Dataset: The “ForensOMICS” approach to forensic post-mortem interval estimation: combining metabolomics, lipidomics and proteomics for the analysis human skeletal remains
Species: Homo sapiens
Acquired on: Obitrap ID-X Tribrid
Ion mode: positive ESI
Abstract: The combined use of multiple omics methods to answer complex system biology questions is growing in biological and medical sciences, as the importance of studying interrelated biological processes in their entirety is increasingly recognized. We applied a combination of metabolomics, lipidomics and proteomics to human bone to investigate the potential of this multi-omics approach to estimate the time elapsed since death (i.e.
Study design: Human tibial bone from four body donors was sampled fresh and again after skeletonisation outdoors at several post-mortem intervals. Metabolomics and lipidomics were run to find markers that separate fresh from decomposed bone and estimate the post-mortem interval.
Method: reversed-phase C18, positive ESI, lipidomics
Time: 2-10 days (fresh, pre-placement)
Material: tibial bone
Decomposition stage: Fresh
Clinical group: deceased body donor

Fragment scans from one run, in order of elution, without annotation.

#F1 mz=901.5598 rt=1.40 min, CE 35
m/z | Height
--- | ---
102.0672 | 19
119.0680 | 16
133.0855 | 100
177.1121 | 47
251.2227 | 24
259.7124 | 23
464.2553 | 30
516.1678 | 30
538.4014 | 28
748.3196 | 28

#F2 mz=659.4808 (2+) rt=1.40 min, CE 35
m/z | Height
--- | ---
119.4038 | 6
127.9316 | 5
133.0856 | 25
134.8218 | 6
135.2506 | 6
136.9536 | 6
173.4598 | 100
177.1115 | 13
178.1145 | 7
189.5482 | 8
199.1246 | 8
211.8763 | 8
221.1380 | 9
236.9906 | 7
248.7636 | 11
357.6552 | 8
427.2881 | 8
455.9126 | 8
661.4805 | 22
957.4468 | 9
1047.6323 | 11

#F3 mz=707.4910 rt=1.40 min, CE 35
m/z | Height
--- | ---
87.0443 | 29
89.0575 | 27
89.0601 | 100
106.0818 | 24
121.0651 | 25
133.0865 | 100
175.8835 | 22
177.1127 | 35
196.9639 | 26
227.2014 | 35
277.2169 | 31
383.1432 | 48
432.7975 | 23
439.2063 | 28
495.2695 | 80
551.3312 | 37
607.3918 | 35
663.4570 | 69

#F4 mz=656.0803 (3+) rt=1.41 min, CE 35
m/z | Height
--- | ---
173.4540 | 22
173.4635 | 100
177.1119 | 22
200.6593 | 8
202.6901 | 8
210.5767 | 8
221.1378 | 12
336.3550 | 9
342.6548 | 8
397.5944 | 9
452.7825 | 11
465.0081 | 12
807.8356 | 12
976.7461 | 11
1038.0344 | 11
1120.6357 | 12
1289.9795 | 11
1639.7361 | 11
1709.0563 | 11
1934.8317 | 11

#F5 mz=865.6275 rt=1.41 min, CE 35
m/z | Height
--- | ---
96.0368 | 10
96.0930 | 12
102.1106 | 12
120.0858 | 14
120.9012 | 17
133.0855 | 51
177.1117 | 35
177.8962 | 22
241.7683 | 19
346.2494 | 24
377.9372 | 24
446.9025 | 21
685.0659 | 23
865.6197 | 100

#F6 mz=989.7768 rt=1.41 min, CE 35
m/z | Height
--- | ---
113.8672 | 56
177.1117 | 83
185.9060 | 67
307.3739 | 77
364.1253 | 75
488.0961 | 89
855.7910 | 100
970.3616 | 91

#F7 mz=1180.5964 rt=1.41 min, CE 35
m/z | Height
--- | ---
120.9281 | 51
128.9838 | 57
135.9685 | 56
192.9824 | 67
327.1593 | 84
543.1833 | 88
677.5133 | 81
745.7440 | 94
776.6834 | 93
1149.3461 | 100

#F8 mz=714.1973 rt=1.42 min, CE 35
m/z | Height
--- | ---
87.0446 | 31
89.0601 | 100
94.9851 | 24
106.0214 | 26
124.9575 | 25
133.0864 | 69
192.0893 | 27
216.7656 | 29
239.2237 | 29
337.2685 | 28
381.7097 | 29

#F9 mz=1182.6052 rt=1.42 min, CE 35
m/z | Height
--- | ---
109.8451 | 53
141.9307 | 70
179.1940 | 69
241.7266 | 81
388.6529 | 100
444.3527 | 81
897.2438 | 89
971.3109 | 97

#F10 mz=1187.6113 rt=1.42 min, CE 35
m/z | Height
--- | ---
110.1485 | 48
171.0762 | 75
208.9326 | 71
220.9286 | 81
265.0067 | 82
525.7633 | 100
582.1442 | 91
855.3533 | 99
1048.1289 | 91

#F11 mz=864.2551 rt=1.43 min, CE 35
m/z | Height
--- | ---
91.0279 | 29
121.9352 | 25
133.0858 | 100
141.9770 | 29
172.1430 | 36
177.1117 | 43
181.0643 | 32
221.1384 | 45
273.8319 | 39
280.7245 | 37
403.7724 | 41
551.6163 | 46
592.6740 | 47
809.4290 | 54

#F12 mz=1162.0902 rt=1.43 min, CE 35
m/z | Height
--- | ---
113.0119 | 46
127.0868 | 59
133.8347 | 66
153.0702 | 71
200.9372 | 82
223.2628 | 76
234.2890 | 72
937.7523 | 100

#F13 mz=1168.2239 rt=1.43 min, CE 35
m/z | Height
--- | ---
127.0863 | 81
136.1195 | 55
149.1566 | 68
171.0757 | 89
177.1117 | 70
332.8956 | 62
579.2949 | 77
624.1096 | 79
815.9520 | 88
866.3242 | 73
875.4896 | 79
923.5001 | 80
989.8079 | 89
1018.2208 | 83
1034.3491 | 96
1049.7821 | 94
1144.0619 | 100

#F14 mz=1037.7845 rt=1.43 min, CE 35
m/z | Height
--- | ---
133.0857 | 83
160.8138 | 33
177.9614 | 32
213.9555 | 44
301.9424 | 36
304.8585 | 32
348.0739 | 37
562.4642 | 37
629.6153 | 52
642.2769 | 42
726.4567 | 44
872.9855 | 47
1025.2997 | 46
1037.7772 | 100

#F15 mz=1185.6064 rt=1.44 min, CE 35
m/z | Height
--- | ---
133.0857 | 39
199.0922 | 52
297.2780 | 57
413.7875 | 57
439.1892 | 48
693.4548 | 53
991.3273 | 53
1180.8745 | 48
1185.6019 | 100

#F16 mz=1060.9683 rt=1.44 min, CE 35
m/z | Height
--- | ---
110.0707 | 42
225.1676 | 33
243.7700 | 35
280.9297 | 41
316.2036 | 39
406.8990 | 41
426.2469 | 100
441.2773 | 45
483.6896 | 38
539.0333 | 38
559.4144 | 47
698.1109 | 43
718.7672 | 43

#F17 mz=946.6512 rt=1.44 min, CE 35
m/z | Height
--- | ---
100.9125 | 38
103.1116 | 37
133.0854 | 90
139.0980 | 53
142.0699 | 52
177.9194 | 59
221.9349 | 67
243.2788 | 66
314.0204 | 100
330.8411 | 66
342.0630 | 65
720.6310 | 73
904.6072 | 75

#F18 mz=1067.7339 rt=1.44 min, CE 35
m/z | Height
--- | ---
108.9825 | 56
109.0076 | 53
111.8433 | 55
112.9762 | 69
128.8589 | 75
137.8195 | 81
145.9703 | 76
165.8789 | 83
167.0591 | 70
171.0772 | 70
183.9936 | 74
230.2470 | 91
383.8895 | 100
514.6588 | 97
565.5409 | 92
979.4372 | 98

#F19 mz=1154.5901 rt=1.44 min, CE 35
m/z | Height
--- | ---
154.0287 | 75
174.8391 | 70
251.0559 | 84
380.3865 | 97
390.8498 | 87
392.9580 | 84
420.2838 | 96
455.0684 | 87
508.5542 | 100
510.4923 | 90
574.8391 | 92
663.6540 | 88
731.6160 | 92

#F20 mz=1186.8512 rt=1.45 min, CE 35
m/z | Height
--- | ---
184.7794 | 75
284.7340 | 69
726.0493 | 89
874.4013 | 85
902.6811 | 85
1186.8578 | 100

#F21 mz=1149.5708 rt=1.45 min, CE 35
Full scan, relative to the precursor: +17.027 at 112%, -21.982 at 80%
m/z | Height
--- | ---
109.9295 | 54
133.8741 | 76
160.9068 | 66
185.1635 | 65
444.0580 | 83
539.8328 | 78
542.5456 | 78
565.0639 | 78
626.1405 | 87
910.3247 | 73
1037.5457 | 100
1067.6456 | 85
1079.8889 | 82

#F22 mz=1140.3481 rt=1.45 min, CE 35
m/z | Height
--- | ---
106.0105 | 50
109.0540 | 54
120.8938 | 61
121.9029 | 57
126.9912 | 58
133.0858 | 77
143.0818 | 84
147.8917 | 69
189.8900 | 71
197.2246 | 75
386.2408 | 90
432.9287 | 91
555.1135 | 92
768.7632 | 93
818.3833 | 96
1052.6796 | 100

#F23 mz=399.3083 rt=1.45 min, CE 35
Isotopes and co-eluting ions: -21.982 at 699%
m/z | Height
--- | ---
116.9594 | 4
129.0545 | 6
156.1624 | 5
241.0908 | 5
399.3081 | 100

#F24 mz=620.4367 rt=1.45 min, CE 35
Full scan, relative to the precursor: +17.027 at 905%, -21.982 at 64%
m/z | Height
--- | ---
76.9575 | 10
89.0594 | 33
133.0856 | 34
165.0389 | 11
195.8184 | 10
240.7780 | 11
411.1821 | 12
466.1319 | 11
518.9216 | 11
529.7265 | 12
588.7510 | 11
603.4118 | 29
620.4415 | 100

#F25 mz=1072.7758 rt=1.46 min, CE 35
m/z | Height
--- | ---
102.9262 | 34
102.9471 | 30
121.0224 | 38
127.0868 | 65
139.8431 | 43
152.0822 | 47
171.0757 | 63
200.8268 | 52
259.2417 | 59
358.9634 | 51
386.0064 | 56
426.2476 | 100
447.1271 | 57
800.6655 | 61
825.3135 | 59

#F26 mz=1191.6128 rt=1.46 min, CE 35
m/z | Height
--- | ---
119.9110 | 38
127.0859 | 44
143.0816 | 48
143.8813 | 45
171.0762 | 100
205.9175 | 56
228.0995 | 67
963.2035 | 67

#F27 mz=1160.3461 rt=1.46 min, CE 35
m/z | Height
--- | ---
110.0708 | 44
127.0862 | 49
171.0761 | 100
178.2195 | 56
205.0849 | 56
209.9156 | 56
242.9631 | 48
253.2717 | 56
384.7424 | 57
685.4110 | 68
874.0458 | 68

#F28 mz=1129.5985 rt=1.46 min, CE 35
m/z | Height
--- | ---
114.9560 | 45
123.8730 | 49
132.8863 | 54
143.0811 | 100
162.8962 | 83
164.8398 | 68
171.0758 | 71
271.1105 | 75
294.8483 | 72
338.9302 | 73
464.0530 | 70
545.3959 | 82
755.5400 | 87

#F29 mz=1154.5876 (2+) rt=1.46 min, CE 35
m/z | Height
--- | ---
158.1840 | 5
165.1198 | 6
173.4577 | 100
173.4671 | 31
189.0959 | 6
381.7698 | 7
638.2332 | 8
794.2955 | 7
1018.5885 | 11
1031.0698 | 8
1154.5735 | 19
1880.4635 | 9
1918.3522 | 10
1918.6359 | 14

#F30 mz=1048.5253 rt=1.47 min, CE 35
m/z | Height
--- | ---
117.9091 | 54
118.9111 | 50
171.0758 | 100
180.2297 | 62
194.9269 | 66
202.1769 | 61
212.8581 | 79
265.2531 | 72
532.9539 | 90
654.7502 | 73
